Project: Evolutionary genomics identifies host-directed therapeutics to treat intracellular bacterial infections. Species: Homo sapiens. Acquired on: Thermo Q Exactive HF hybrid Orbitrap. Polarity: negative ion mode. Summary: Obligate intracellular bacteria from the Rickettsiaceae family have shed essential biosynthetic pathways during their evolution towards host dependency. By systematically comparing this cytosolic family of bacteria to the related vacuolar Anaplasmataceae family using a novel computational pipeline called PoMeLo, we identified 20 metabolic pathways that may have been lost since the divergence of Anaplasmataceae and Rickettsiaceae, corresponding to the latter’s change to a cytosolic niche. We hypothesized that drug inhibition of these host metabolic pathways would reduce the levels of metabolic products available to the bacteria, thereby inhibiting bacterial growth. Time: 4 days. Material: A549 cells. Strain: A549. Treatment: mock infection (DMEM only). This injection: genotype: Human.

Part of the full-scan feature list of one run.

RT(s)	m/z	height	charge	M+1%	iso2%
526	145.5496	1.1e5	-	-	-
526	315.0810	1.2e6	1	11	-
526	131.0540	6.5e5	-	-	-
526	214.0332	5.5e5	-	-	-
526	318.0997	5.3e5	-	-	-
526	293.0991	4.9e5	1	11	-
526	247.0415	4.8e5	-	-	-
526	156.0666	4.2e5	-	-	-
526	320.1686	3.5e5	-	-	-
526	184.9856	3.1e5	-	-	-
526	98.9738	2.3e5	-	-	-
526	135.0184	2.1e5	-	-	-
526	159.0853	1.2e5	-	-	-
527	191.0196	8.6e5	-	-	-
527	338.0259	8.5e5	1	10	-
527	334.0546	4.3e5	-	-	-
527	266.0046	3.5e5	-	-	-
527	360.9707	3.5e5	-	-	-
527	319.9611	2.8e5	-	-	-
527	286.9738	2.6e5	-	-	-
527	90.9883	2.5e5	-	-	-
527	436.0029	2.3e5	-	-	-
527	386.9264	1.7e5	-	-	-
527	168.0277	1.7e5	-	-	-
527	347.0183	1.5e5	-	-	-
527	269.0236	1.3e5	-	-	-
527	142.0509	1.1e5	-	-	-
527	337.0626	1.1e5	-	-	-
527	508.0242	1.1e5	-	-	-
527	337.0735	1.0e5	-	-	-
527	235.0034	1.0e5	-	-	-
527	404.1425	1.1e5	-	-	-
528	458.9477	2.3e5	-	-	-
528	243.0274	1.6e5	-	-	-
529	286.1884	3.7e5	-	-	-
529	356.9994	6.3e5	1	8	-
529	436.9656	4.2e5	1	8	-
529	174.0882	2.7e5	-	-	-
529	421.0657	1.3e5	-	-	-
529	219.0985	3.0e5	-	-	-
529	309.9186	1.6e5	-	-	-
529	364.9444	1.5e5	-	-	-
529	506.0552	1.0e5	-	-	-
530	175.0722	5.2e5	-	-	-
530	263.9131	2.7e5	-	-	-
530	91.0193	2.6e5	-	-	-
530	320.1676	2.4e5	-	-	-
530	354.9836	1.6e5	-	-	-
530	490.2611	1.4e5	-	-	-
530	414.9848	1.2e5	-	-	-
530	490.1022	1.2e5	-	-	-
530	168.9991	1.2e5	-	-	-
530	84.7477	1.1e5	-	-	-
530	120.9942	1.1e5	-	-	-
530	488.0449	1.1e5	-	-	-
530	236.9781	4.6e5	-	-	-
530	288.9496	3.9e5	-	-	-
530	349.0541	2.9e5	-	-	-
530	242.0516	1.5e5	-	-	-
530	336.9734	1.0e5	-	-	-
531	277.0329	3.1e5	-	-	-
531	96.9529	1.8e5	-	-	-
531	319.9618	1.8e5	-	-	-
531	320.0400	1.1e5	-	-	-
531	168.9521	1.1e5	-	-	-
532	365.0490	1.0e6	-	-	-
532	292.1667	1.6e5	-	-	-
532	394.1121	1.5e5	-	-	-
532	384.0467	4.1e5	-	-	-
532	312.0255	3.8e5	-	-	-
532	320.0914	1.7e5	-	-	-
532	406.0284	1.1e5	-	-	-
533	387.0811	2.4e5	-	-	-
533	282.0361	2.3e5	-	-	-
533	334.0074	1.7e5	-	-	-
533	246.9870	1.6e5	-	-	-
533	133.0421	1.3e5	-	-	-
533	366.0523	1.2e5	-	-	-
533	429.1045	1.1e5	-	-	-
533	535.1186	1.1e5	-	-	-
534	272.9922	2.7e5	-	-	-
535	478.0969	7.8e5	1	13	5
535	406.0758	2.4e5	1	18	-
535	344.0753	2.2e5	1	14	33
536	548.0960	5.0e5	1	19	6
536	319.9575	1.3e5	-	-	-
536	476.0747	7.6e5	1	17	-
536	400.0796	3.6e5	1	18	-
536	168.9820	2.6e5	-	-	-
537	387.1145	5.8e5	1	16	-
537	498.0566	2.2e5	1	13	-
537	439.0859	1.3e5	-	-	-
537	511.1070	1.1e5	-	-	-
537	377.0859	1.4e5	-	-	-
538	288.1201	9.0e5	1	11	-
538	90.9883	2.3e5	-	-	-
538	96.9529	1.1e5	-	-	-
538	201.1356	1.0e6	1	9	-
538	203.0673	6.1e5	1	8	-
539	194.9464	4.8e5	-	-	-
539	164.9569	3.9e5	-	-	-
539	91.0200	2.4e5	-	-	-
539	389.1305	1.5e5	-	-	-
539	176.9359	1.5e5	-	-	-
539	343.2100	1.3e5	-	-	-
539	314.9055	1.3e5	-	-	-
539	258.1822	5.8e5	1	12	-
540	216.9283	2.5e5	-	-	-
540	286.1884	2.3e5	1	13	-
540	136.8630	1.6e5	-	-	-
540	131.0461	6.8e5	1	5	-
540	132.8678	5.7e5	-	-	-
540	134.8650	4.2e5	-	-	-
540	290.9652	2.0e5	-	-	-
540	366.9600	1.4e5	-	-	-
540	268.9833	8.9e5	-	-	-
540	126.9049	8.5e5	-	-	-
540	343.0199	8.1e5	1	5	-
540	78.9590	7.7e5	-	-	-
540	305.0279	5.6e5	-	-	-
540	91.0193	2.9e5	-	-	-
540	238.9938	2.2e5	-	-	-
540	284.9994	2.2e5	-	-	-
540	480.1129	1.8e5	-	-	-
540	234.0019	1.6e5	-	-	-
540	91.0061	1.5e5	-	-	-
540	270.9316	1.4e5	-	-	-
540	196.8946	1.3e5	-	-	-
540	388.9424	1.2e5	-	-	-
541	444.0328	5.2e5	1	16	-
541	367.0646	4.4e5	1	11	-
541	167.9971	3.2e5	-	-	-
541	518.0697	3.1e5	-	-	-
541	516.0539	1.8e5	-	-	-
541	414.0432	1.5e5	-	-	-
541	540.3153	1.1e5	-	-	-
541	426.0359	2.1e5	-	-	-
541	667.1259	1.2e5	-	-	-
541	301.0332	1.1e5	-	-	-
542	153.0003	5.5e5	-	-	-
542	247.0935	2.7e5	-	-	-
542	175.0722	2.1e5	-	-	-
542	132.9871	1.3e5	-	-	-
542	237.0188	1.3e5	-	-	-
543	653.1402	9.8e5	1	26	-
543	76.5195	1.2e6	-	-	-
543	272.0889	8.5e5	1	9	-
543	68.1299	1.6e5	-	-	-
543	627.1461	1.4e5	-	-	-
543	76.7704	1.3e5	-	-	-
543	217.0830	1.2e5	-	-	-
543	502.1350	1.2e5	-	-	-
543	143.0461	1.1e5	-	-	-
543	76.5209	9.4e5	-	-	-
543	196.0542	2.2e5	-	-	-
543	406.0016	1.6e5	-	-	-
543	76.7717	1.0e5	-	-	-
544	288.0662	1.8e5	-	-	-
544	93.0079	1.6e5	-	-	-
544	328.0583	9.7e5	1	12	-
545	536.0957	5.6e5	1	15	-
545	249.0550	4.9e5	-	-	-
545	193.0352	4.3e5	-	-	-
545	635.1430	3.8e5	1	26	-
545	128.0351	3.1e5	-	-	-
545	711.1380	2.5e5	1	26	-
545	216.0988	2.2e5	-	-	-
545	447.0048	1.7e5	-	-	-
545	177.0338	1.6e5	-	-	-
545	144.9916	1.4e5	-	-	-
545	359.9957	1.1e5	-	-	-
545	369.0721	1.1e5	-	-	-
545	399.0105	1.2e5	-	-	-
545	444.0328	2.8e5	1	13	-
545	426.0355	2.2e5	1	16	-
545	550.0813	1.5e5	-	-	-
545	134.0471	1.4e5	-	-	-
545	502.0306	1.3e5	-	-	-
546	445.1578	3.4e5	1	20	-
546	630.1129	3.1e5	1	26	-
546	229.0829	1.0e6	1	10	-
546	338.9886	9.6e5	1	8	-
546	363.0335	7.8e5	1	13	-
546	361.0180	5.3e5	-	-	-
546	514.0382	3.5e5	1	16	-
546	258.1822	2.9e5	-	-	-
546	114.0559	2.6e5	-	-	-
546	397.0654	1.6e5	-	-	-
546	303.0122	1.4e5	-	-	-
546	493.0281	9.9e4	-	-	-
547	203.0673	5.8e5	1	8	-
547	334.9766	2.3e5	-	-	-
547	397.9975	2.2e5	1	24	-
547	138.9800	1.3e5	-	-	-
548	166.9348	3.6e5	-	-	-
548	168.9791	3.3e5	-	-	-
548	266.9003	3.2e5	-	-	-
548	233.0777	1.5e5	-	-	-
548	247.0936	1.4e5	-	-	-
548	644.0985	1.2e5	1	32	-
